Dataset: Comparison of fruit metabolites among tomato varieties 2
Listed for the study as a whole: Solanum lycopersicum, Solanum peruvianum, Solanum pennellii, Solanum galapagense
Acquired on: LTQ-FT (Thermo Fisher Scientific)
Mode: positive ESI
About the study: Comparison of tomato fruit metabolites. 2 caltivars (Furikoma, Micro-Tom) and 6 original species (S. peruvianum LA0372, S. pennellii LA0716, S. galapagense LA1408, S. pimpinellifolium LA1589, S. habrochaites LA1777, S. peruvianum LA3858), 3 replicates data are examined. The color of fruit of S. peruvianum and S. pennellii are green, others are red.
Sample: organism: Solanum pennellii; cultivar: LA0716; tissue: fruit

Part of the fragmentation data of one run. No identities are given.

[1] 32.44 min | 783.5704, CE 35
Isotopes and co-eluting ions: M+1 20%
strong (>30%): 353.3372 502.4603 503.4487 520.3522 621.2569 765.3725
medium (5-30%): 278.3321 297.2214 427.3350 481.5300 515.3074 521.4691 571.3660 644.3737 651.7244 742.9380 751.3476 752.5323

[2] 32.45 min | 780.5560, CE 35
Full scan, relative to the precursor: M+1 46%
strong (>30%): 469.2406 500.3170 502.4199 518.2196 568.9799 584.7785 606.5698 618.4382 697.5765 706.9409
medium (5-30%): 470.0959 485.6940 520.6429 552.2886 600.2556 679.7225 754.9940 762.7035

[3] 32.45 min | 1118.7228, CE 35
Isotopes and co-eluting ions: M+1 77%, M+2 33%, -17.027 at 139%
strong (>30%): 589.5720 747.0414 953.6852 1090.1393 1100.5049
medium (5-30%): 600.3853 956.2866 973.3071 985.4469

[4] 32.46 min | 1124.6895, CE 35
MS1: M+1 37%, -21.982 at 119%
strong (>30%): 1066.6589
medium (5-30%): 995.6176 1065.8324 1105.8289 1106.6431
weak (<5%): 863.4515 864.4686 899.6354 949.5627 994.6274 1038.6202 1062.4893 1067.6113 1096.6364 1107.7196

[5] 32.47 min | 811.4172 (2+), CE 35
strong (>30%): 680.2540 736.9387
medium (5-30%): 666.2553 680.9733 722.9384 788.4308 794.0519 1066.4047 1164.4796 1165.5220 1222.5752
weak (<5%): 727.9765 737.9607 789.1173 793.4099 995.4792 1065.3781 1166.4722

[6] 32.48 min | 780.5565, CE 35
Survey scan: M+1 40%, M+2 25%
strong (>30%): 500.5131 502.4798 518.2155 520.2258 551.6264 597.2269 706.7719 762.5894 771.7226
medium (5-30%): 469.1967 477.3185 552.4680 600.2325 690.5436 692.0149 697.4744 701.3417 711.4934

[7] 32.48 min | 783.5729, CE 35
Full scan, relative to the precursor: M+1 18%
strong (>30%): 263.2069 502.4219 503.3610 507.3812 510.4505 520.1766 521.3116 559.1299 600.1584 701.9446 713.6058
medium (5-30%): 453.2845 454.2963 498.1448 504.4914 706.3037 737.4863 765.1390

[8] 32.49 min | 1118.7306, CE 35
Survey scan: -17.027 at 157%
strong (>30%): 644.3381 821.3571 882.5950 938.8654 956.6487 1008.5042 1100.3010
medium (5-30%): 374.1956 558.4315 908.4712 986.2913 989.6731

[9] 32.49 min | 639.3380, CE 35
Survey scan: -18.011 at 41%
strong (>30%): 427.1082 477.3703 603.2864 621.3406
medium (5-30%): 266.9534 283.2778 337.2057 425.3826 448.3391 461.2347 462.1995 464.0760 485.3868 501.4042 529.7386 567.4719 607.3705 611.3593

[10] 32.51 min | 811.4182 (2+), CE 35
strong (>30%): 680.2252 736.9156
medium (5-30%): 666.2123 680.9973 722.8038 788.4947 794.0732 1066.4845 1164.6160 1165.5608 1166.5015 1222.5610
weak (<5%): 667.0290 728.4925 737.8629 793.4455 995.4385 1065.4834

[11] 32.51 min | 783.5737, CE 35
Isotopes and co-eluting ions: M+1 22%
strong (>30%): 453.0717 502.2435 503.1821 521.4686 522.4811 524.0930 554.0948 600.5844 685.7083 739.8182
medium (5-30%): 420.3907 446.6701 520.3754 536.2893 555.7318 701.6480 724.5427 765.0992

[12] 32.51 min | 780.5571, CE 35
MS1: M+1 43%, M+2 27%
strong (>30%): 500.3846 536.3124 552.5425 600.5626 697.4568 762.2057 763.3463
medium (5-30%): 457.2391 469.3171 471.1675 502.3920 518.2734 520.2598 560.2595 597.5050 632.4394 652.2216 734.3957

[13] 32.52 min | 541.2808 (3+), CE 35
strong (>30%): 736.4946
medium (5-30%): 491.3209 509.6952 680.0386
weak (<5%): 456.2126 474.8060 482.1245 497.7337 498.3655 524.8558 525.6474 582.6888 626.3423 737.4833 808.4570

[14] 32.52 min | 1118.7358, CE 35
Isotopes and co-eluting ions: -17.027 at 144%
strong (>30%): 339.2346 707.3303 809.3821 883.2670 892.8274 956.4520

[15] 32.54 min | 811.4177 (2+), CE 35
strong (>30%): 680.3908 737.0533
medium (5-30%): 666.2191 722.8774 728.0841 736.4398 788.3188 789.1451 793.6658 1066.5291 1164.5806 1165.5325 1222.5574
weak (<5%): 667.0922 723.6179 737.9782 1065.4384 1166.6250

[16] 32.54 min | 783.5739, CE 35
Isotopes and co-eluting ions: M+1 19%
strong (>30%): 363.3492 502.4620 503.4836 520.3138 521.4698 631.0280 700.6530 765.4357
medium (5-30%): 294.6757 480.4752 493.2015 613.0211 627.2139 675.5969 709.9875 711.0951 722.7111 725.8530

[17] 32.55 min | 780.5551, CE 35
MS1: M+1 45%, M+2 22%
strong (>30%): 362.3655 425.1530 469.1929 470.2095 500.4019 502.2704 518.4858 520.5197 539.2650 597.6937 697.3887
medium (5-30%): 421.2271 475.3151 489.8036 549.4026 552.3300 569.4343 590.3550

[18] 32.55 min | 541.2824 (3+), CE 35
strong (>30%): 736.5248
medium (5-30%): 491.3934 509.7138 525.6922
weak (<5%): 456.3178 497.8824 582.9008 626.2753 680.0916 727.9811 737.4097 808.3690

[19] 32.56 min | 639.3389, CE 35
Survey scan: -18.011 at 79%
strong (>30%): 427.2023 477.3901 621.2184
medium (5-30%): 267.1420 283.0902 301.3519 303.2659 353.3313 394.9255 441.4166 449.5460 455.0590 459.4578 494.4438 502.1586 558.0720 603.2488 607.1927

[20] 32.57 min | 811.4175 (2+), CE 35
strong (>30%): 680.5106 736.4941 737.1013
medium (5-30%): 666.2043 679.8196 722.9069 728.1123 788.4705 793.5518 1065.4612 1066.5013 1164.4799 1165.5051 1166.5125 1222.5837
weak (<5%): 667.0123 802.0401 1221.5371

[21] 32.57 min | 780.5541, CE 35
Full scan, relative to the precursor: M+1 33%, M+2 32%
strong (>30%): 468.9957 470.5136 500.3433 502.3716 552.7210 614.8873 615.5157 697.5305 761.7462
medium (5-30%): 243.2200 437.5084 498.5037 520.2584 585.8480 589.4235 641.2500 683.7843 762.3797

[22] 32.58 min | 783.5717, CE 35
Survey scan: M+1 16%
strong (>30%): 322.1977 502.5262 503.3940 520.6508 521.4009 559.3321 621.3040 765.1783
medium (5-30%): 453.4935 478.0082 575.3592 589.5176 600.6727 619.6396 624.2939 681.3723 707.8388 709.1941

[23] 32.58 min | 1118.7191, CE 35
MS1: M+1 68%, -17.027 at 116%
strong (>30%): 671.4347 713.2686 826.3779 894.5491 956.0281 956.9828 1004.1385
medium (5-30%): 788.8651 942.4526 1100.6898

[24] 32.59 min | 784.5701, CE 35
strong (>30%): 458.3957 503.3712 504.6605 521.4786 553.3140 562.6553 622.2377 703.0040 725.4578 730.5211 738.4847 762.9686 767.4369
medium (5-30%): 520.4683 600.6967 603.5571 669.9191 766.1891

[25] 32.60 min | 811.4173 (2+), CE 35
strong (>30%): 680.2026 736.9182
medium (5-30%): 666.4756 680.9123 722.8036 788.3145 789.0207 793.6130 1164.5376 1165.5532 1166.5371 1222.4882
weak (<5%): 728.1609 737.9040 794.4425 802.1246 1066.4756 1221.5981

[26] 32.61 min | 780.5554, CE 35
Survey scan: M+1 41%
strong (>30%): 502.3650 653.6737 697.4007 726.4710 762.2899 763.0289
medium (5-30%): 333.0666 469.2556 500.4935 518.3978 520.5117 541.5685 569.3716 575.0677 598.1749 680.2059 698.5229 737.3928

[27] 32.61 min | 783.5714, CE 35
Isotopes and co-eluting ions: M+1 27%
strong (>30%): 453.2874 493.4148 502.4955 503.3372 521.1577 553.1354 600.3911 621.0137 751.0844 751.8573 765.4155
medium (5-30%): 447.5212 459.7495 473.5469 515.3867 520.1254 559.2957 766.4594

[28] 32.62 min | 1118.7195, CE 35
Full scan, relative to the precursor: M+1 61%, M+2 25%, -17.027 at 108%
strong (>30%): 357.0621 794.4783 827.3478 871.3098 971.8035 1091.5146 1101.2080
medium (5-30%): 742.0827 937.3517

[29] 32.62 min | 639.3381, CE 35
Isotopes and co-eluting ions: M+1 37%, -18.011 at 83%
strong (>30%): 477.2846 621.3069
medium (5-30%): 209.1856 227.1272 283.1580 285.3492 301.3458 374.4277 426.6796 427.4034 459.2565 495.3557 519.3205 547.1932 557.4024 585.4083 603.4060 607.1516

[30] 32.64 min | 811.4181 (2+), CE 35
strong (>30%): 680.2371 736.7343 737.5710
medium (5-30%): 666.1911 680.9734 722.9788 728.1037 788.5084 793.1890 1066.5162 1164.4457 1165.5266 1222.5393
weak (<5%): 667.0046 794.0219 995.3731 1166.5769 1221.5344

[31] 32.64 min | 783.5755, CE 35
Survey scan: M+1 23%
strong (>30%): 502.4422 503.3168 520.5831 521.4194 558.8841 653.7413 765.3809
medium (5-30%): 488.9092 509.4227 582.4142 590.2670 600.7672 627.9858 642.4006 694.6143 702.3171 723.4162 737.7042

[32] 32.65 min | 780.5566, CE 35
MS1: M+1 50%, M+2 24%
strong (>30%): 500.4042 501.7658 502.4763 518.3795 520.2393 552.1652 597.4150 618.7294 697.3211 698.4422
medium (5-30%): 469.3651 509.1331 539.0958 598.4389 617.6371 639.4225 682.7750 735.8027

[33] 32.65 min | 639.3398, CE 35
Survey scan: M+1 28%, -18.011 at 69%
strong (>30%): 427.2930 477.3734 621.3071
medium (5-30%): 267.2920 283.2077 301.2659 375.2397 411.3472 426.1354 441.3943 459.3707 495.3212 544.3165 557.9870 579.5051 603.5503 606.7945 607.4412

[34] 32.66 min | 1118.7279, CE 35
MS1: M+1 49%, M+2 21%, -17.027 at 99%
strong (>30%): 794.0424 804.5215 938.3489 956.3533 977.1724 989.3372 1100.0156
medium (5-30%): 661.9537 1010.3677

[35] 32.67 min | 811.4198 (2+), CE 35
strong (>30%): 680.4399 736.9324
medium (5-30%): 666.2848 679.7919 722.9858 737.9683 788.3563 793.6602 1066.4940 1164.5587 1165.5653 1166.4971 1222.4713
weak (<5%): 728.4553 789.2086 801.8886 1065.4563 1221.4089

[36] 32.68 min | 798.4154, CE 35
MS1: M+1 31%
strong (>30%): 336.4120 396.0992 677.0746 738.3215 744.3262 753.1476 770.1479 780.6199
medium (5-30%): 291.1461 457.1539 520.4499 536.2950 539.4925 551.3716 615.1929 636.0652 739.2559 779.0696

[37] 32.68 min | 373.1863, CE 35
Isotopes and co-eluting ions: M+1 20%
strong (>30%): 285.0912
medium (5-30%): 109.1275 127.1077 197.0551 267.1399 329.2897 355.2461
weak (<5%): 135.9846 163.1710 178.2057 201.2067 231.0496 258.3037 271.0749 309.1983 338.9793 354.3810 364.3976

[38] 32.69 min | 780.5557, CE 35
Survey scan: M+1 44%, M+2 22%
strong (>30%): 500.3641 502.2739 520.6216 609.7177 697.3866 762.5588
medium (5-30%): 260.8055 341.0966 453.0452 469.2921 518.2130 549.3807 567.2053 597.6065 648.1931 650.4755 652.4085 744.4597

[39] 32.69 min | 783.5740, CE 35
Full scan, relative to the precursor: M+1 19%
strong (>30%): 502.3220 503.3970 520.4936
medium (5-30%): 443.1367 519.6704 564.7095 571.5258 591.2724 599.6650 621.6345 724.3980 739.3994 764.0523
weak (<5%): 329.2798 454.2587 521.4433 653.2706 751.0648

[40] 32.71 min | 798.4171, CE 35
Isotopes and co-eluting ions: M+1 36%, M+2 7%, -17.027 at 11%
strong (>30%): 372.8943 407.9594 519.4374 617.5892 636.6568 697.3881 738.4728 780.4199
medium (5-30%): 346.3395 460.4257 486.9761 518.5865 552.4108 578.5251 598.4926 634.1190 763.0137 779.4941

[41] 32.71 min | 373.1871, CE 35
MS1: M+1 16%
strong (>30%): 285.1227
medium (5-30%): 109.0408 127.1469 196.9107 266.9549
weak (<5%): 131.1086 183.1361 215.1105 271.2673 299.2979 355.1758

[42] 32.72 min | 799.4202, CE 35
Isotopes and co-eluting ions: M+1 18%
strong (>30%): 767.5405 780.7256 781.6042
medium (5-30%): 409.1981 489.4598 517.1573 569.5015 600.4757 629.4625 660.4164 661.0391 709.2889 710.2964 739.2874 741.4024 746.5001 753.3761 774.1248

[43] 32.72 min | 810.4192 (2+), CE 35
strong (>30%): 736.5443
medium (5-30%): 665.8138 666.5140 679.7835 680.4684 722.2794 723.1050 727.7942 737.4859 787.8167 788.6100 793.1176 1065.4583 1164.5330 1165.6115 1221.5170
weak (<5%): 793.9396 1222.5645

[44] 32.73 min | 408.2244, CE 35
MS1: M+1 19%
strong (>30%): 285.1343 372.9058
medium (5-30%): 372.2647
weak (<5%): 197.1855 390.4312

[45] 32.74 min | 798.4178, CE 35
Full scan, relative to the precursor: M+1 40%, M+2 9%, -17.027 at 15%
strong (>30%): 490.5787 556.6880 584.1797 596.9285 626.3852 738.9086 744.3118 780.4550
medium (5-30%): 315.2434 351.1428 489.0239

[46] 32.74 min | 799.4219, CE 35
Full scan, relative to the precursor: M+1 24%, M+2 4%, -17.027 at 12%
strong (>30%): 409.1491 499.2010 519.9166 603.6955 637.3298 651.9698 738.5981 739.7559 780.5497 781.5679 782.2715
medium (5-30%): 293.1851 372.6848 571.2252 577.5288 651.3461 753.3693 769.0468

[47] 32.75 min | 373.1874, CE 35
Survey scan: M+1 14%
strong (>30%): 285.1150
medium (5-30%): 127.0649 197.0059 267.1446 329.1482
weak (<5%): 131.0198 164.1807 204.9868 242.2189 281.1193 297.3248 303.2243 328.1784 340.7329 354.6960

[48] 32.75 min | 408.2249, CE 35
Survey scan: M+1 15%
strong (>30%): 285.1611 373.0073
medium (5-30%): 372.2947
weak (<5%): 196.8746

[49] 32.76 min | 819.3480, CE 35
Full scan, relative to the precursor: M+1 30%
strong (>30%): 680.4761 736.8580 778.6865 786.8132 787.6151
medium (5-30%): 472.4390 572.1674 666.1318 679.7649 699.7336 722.8809 728.5248 730.4745 744.8738 777.9564 801.6005 802.4915 809.6906

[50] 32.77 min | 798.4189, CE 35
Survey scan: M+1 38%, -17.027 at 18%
strong (>30%): 341.3479 488.3096 738.4335 780.4095
medium (5-30%): 414.2889 441.2751 455.2906 468.3021 471.2984 541.3016 572.3853 615.4009 636.5414 669.4491 692.2318 745.1390 747.6790 754.5441

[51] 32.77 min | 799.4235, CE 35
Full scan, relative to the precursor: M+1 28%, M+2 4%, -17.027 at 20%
strong (>30%): 581.6428 737.8077 738.6496 766.8606 781.3109
medium (5-30%): 396.1328 470.0099 556.3441 624.3467 627.7347 637.4623 660.1422 678.8138 679.4250 691.2327 739.2973 740.2177 780.1138

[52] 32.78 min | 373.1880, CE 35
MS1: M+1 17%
strong (>30%): 285.0605
medium (5-30%): 109.0707 127.0842 197.0705
weak (<5%): 131.0621 215.1292 258.2368 267.1691 329.3961 354.6638

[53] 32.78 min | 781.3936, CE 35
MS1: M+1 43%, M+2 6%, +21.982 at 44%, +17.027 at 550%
strong (>30%): 502.2568 502.9589 763.2893
medium (5-30%): 453.3742 469.3945 500.3275 518.1836 520.3229 551.2394 552.4161 553.1435 602.7078 619.2942 680.3694 693.0510 699.1651 721.0728 749.8479

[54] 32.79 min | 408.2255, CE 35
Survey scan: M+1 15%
strong (>30%): 285.1553 372.8397
medium (5-30%): 372.1396
weak (<5%): 196.8438

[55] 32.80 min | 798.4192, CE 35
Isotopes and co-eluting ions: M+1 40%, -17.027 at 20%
strong (>30%): 576.0914 738.4060 780.4391
medium (5-30%): 252.2758 403.2090 489.0838 520.1539 558.2413 636.3586 651.9038 653.4757 691.3746 700.4581 701.5373 741.4800 744.3592 766.1639
weak (<5%): 502.1077

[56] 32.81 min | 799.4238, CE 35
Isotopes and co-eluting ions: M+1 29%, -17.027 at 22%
strong (>30%): 462.7598 471.1348 628.4654 658.5535 736.9938 754.7285 763.1428 766.3126 779.2392
medium (5-30%): 385.2787 433.0604 449.6588 487.2344 513.3742 553.3050 604.3799 707.4081 710.4670

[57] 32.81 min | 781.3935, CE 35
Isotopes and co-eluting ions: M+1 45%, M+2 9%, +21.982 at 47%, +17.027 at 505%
strong (>30%): 502.3054 518.1934 520.4004 521.1251 553.0049 699.5154
medium (5-30%): 349.4117 453.4930 482.1351 500.4657 575.0623 595.2598 600.3889 618.4811 688.9003 698.2282 703.5339 722.6894

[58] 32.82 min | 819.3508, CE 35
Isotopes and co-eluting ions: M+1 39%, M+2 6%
strong (>30%): 680.2617 736.9779 786.9897
medium (5-30%): 454.9937 658.7864 666.4809 681.0301 688.5136 722.8252 727.8438 736.2014 737.8921 744.7132 778.1149 778.8656 801.2357 802.1653 809.8992

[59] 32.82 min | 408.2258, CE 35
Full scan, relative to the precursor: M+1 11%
strong (>30%): 285.1373 372.8804
medium (5-30%): 372.2107
weak (<5%): 196.8314

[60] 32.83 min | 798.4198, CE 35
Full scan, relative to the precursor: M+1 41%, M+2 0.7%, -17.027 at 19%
strong (>30%): 370.9794 457.5392 502.1270 520.6176 709.4263 738.3880 739.6172 780.4720
medium (5-30%): 333.2689 366.3961 554.2273 567.4316 601.0796 636.3724 704.1043 762.2499

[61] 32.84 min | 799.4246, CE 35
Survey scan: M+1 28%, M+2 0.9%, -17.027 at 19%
strong (>30%): 547.2010 567.2091 603.5208 623.4440 633.2725 637.3193 710.2183 739.1121 781.5105 782.2208
medium (5-30%): 387.1051 409.2665 502.4692 587.1479 641.0638 686.5308 713.3550 780.6127

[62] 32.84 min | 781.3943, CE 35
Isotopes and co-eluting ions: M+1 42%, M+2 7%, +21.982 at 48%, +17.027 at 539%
strong (>30%): 437.3342 500.5035 502.5013 518.1459 679.0585 729.3657
medium (5-30%): 397.3542 501.4804 519.7604 553.3476 585.4156 597.5445 598.4256 619.6881 681.5479 731.4743 759.4083 763.2826

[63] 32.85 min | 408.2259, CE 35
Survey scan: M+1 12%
strong (>30%): 285.1225 372.9572
medium (5-30%): 372.0645
weak (<5%): 196.8241

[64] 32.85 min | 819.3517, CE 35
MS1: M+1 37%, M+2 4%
strong (>30%): 680.1784 736.7241 778.2454 786.9911
medium (5-30%): 472.4114 666.2977 680.9562 688.4258 722.6426 723.4720 737.5396 744.7943 745.5432 764.7892 779.0170 801.4891 810.3055
weak (<5%): 572.3608

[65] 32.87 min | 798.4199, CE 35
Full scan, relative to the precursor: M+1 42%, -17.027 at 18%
strong (>30%): 738.4101 781.4605
medium (5-30%): 465.0239 468.3736 513.6965 519.3937 582.5444 636.3157 739.2628 754.0700 766.4559 780.6279
weak (<5%): 552.4516

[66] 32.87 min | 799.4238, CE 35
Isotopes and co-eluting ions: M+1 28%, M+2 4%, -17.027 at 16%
strong (>30%): 515.8401 739.5214 780.3798
medium (5-30%): 287.0830 297.9304 408.0225 409.2159 450.3317 497.1425 553.5749 574.5889 626.4330 636.4177 638.3534 658.3171 701.8558 755.5685 781.4066

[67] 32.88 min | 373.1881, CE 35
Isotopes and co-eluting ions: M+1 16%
strong (>30%): 285.1722
medium (5-30%): 127.1532 164.1969 196.9433 266.9954 283.1261 355.1692
weak (<5%): 139.0428 256.7479 263.2361 306.0424 329.1196 341.0320 346.2014

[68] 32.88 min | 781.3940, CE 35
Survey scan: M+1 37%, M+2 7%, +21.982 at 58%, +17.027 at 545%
strong (>30%): 437.1300 500.1368 501.3274 502.4756 520.2831 521.3828 565.1339 567.0721 574.3483 597.4261 619.1302 653.6398 680.5627 737.5944
medium (5-30%): 364.8262 469.4595 478.2847 554.0909

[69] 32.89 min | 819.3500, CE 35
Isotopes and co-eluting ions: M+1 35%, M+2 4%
strong (>30%): 680.0746 736.7011 778.1244 786.6349 787.5590
medium (5-30%): 472.1921 666.0217 666.9550 680.9657 688.0916 722.7025 737.4783 744.5385 745.4555 778.9692 801.0613 802.0545 809.5700

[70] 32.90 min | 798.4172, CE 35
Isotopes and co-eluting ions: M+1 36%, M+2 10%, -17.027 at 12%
strong (>30%): 488.1530 519.3992 636.4258 669.3482 780.2582
medium (5-30%): 250.0066 313.1711 422.8148 431.4558 470.2044 502.9724 551.3557 566.4044 568.0698 635.3878 681.5401 729.9131 738.7185

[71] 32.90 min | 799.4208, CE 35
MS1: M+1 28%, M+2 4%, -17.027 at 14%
strong (>30%): 391.3296 603.6826 739.2972 781.5770
medium (5-30%): 347.0975 396.1508 470.2845 497.0013 521.4042 537.1589 576.4656 601.0279 619.5889 679.3919 683.4131 735.0683 768.3342 778.4081

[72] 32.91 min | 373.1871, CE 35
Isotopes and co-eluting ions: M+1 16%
strong (>30%): 197.0667 285.1448
medium (5-30%): 109.0641 127.1189 267.0244
weak (<5%): 131.0041 164.0911 215.1418 243.1591 282.3149 286.0635 329.4023 337.2740 355.2116 361.4243

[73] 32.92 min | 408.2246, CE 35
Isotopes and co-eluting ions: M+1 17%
strong (>30%): 285.2337 372.3153 372.9659
weak (<5%): 196.8172 285.9848 298.1257 311.6713 313.2041 316.2563 349.8812 363.1014

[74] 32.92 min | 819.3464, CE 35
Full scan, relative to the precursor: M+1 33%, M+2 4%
strong (>30%): 680.1190 736.5497 778.1774 786.7037
medium (5-30%): 472.2176 666.0887 680.8484 688.1245 722.6453 727.9051 737.4135 744.6607 778.9468 787.5869 801.0854 801.9904
weak (<5%): 308.2641 809.5987
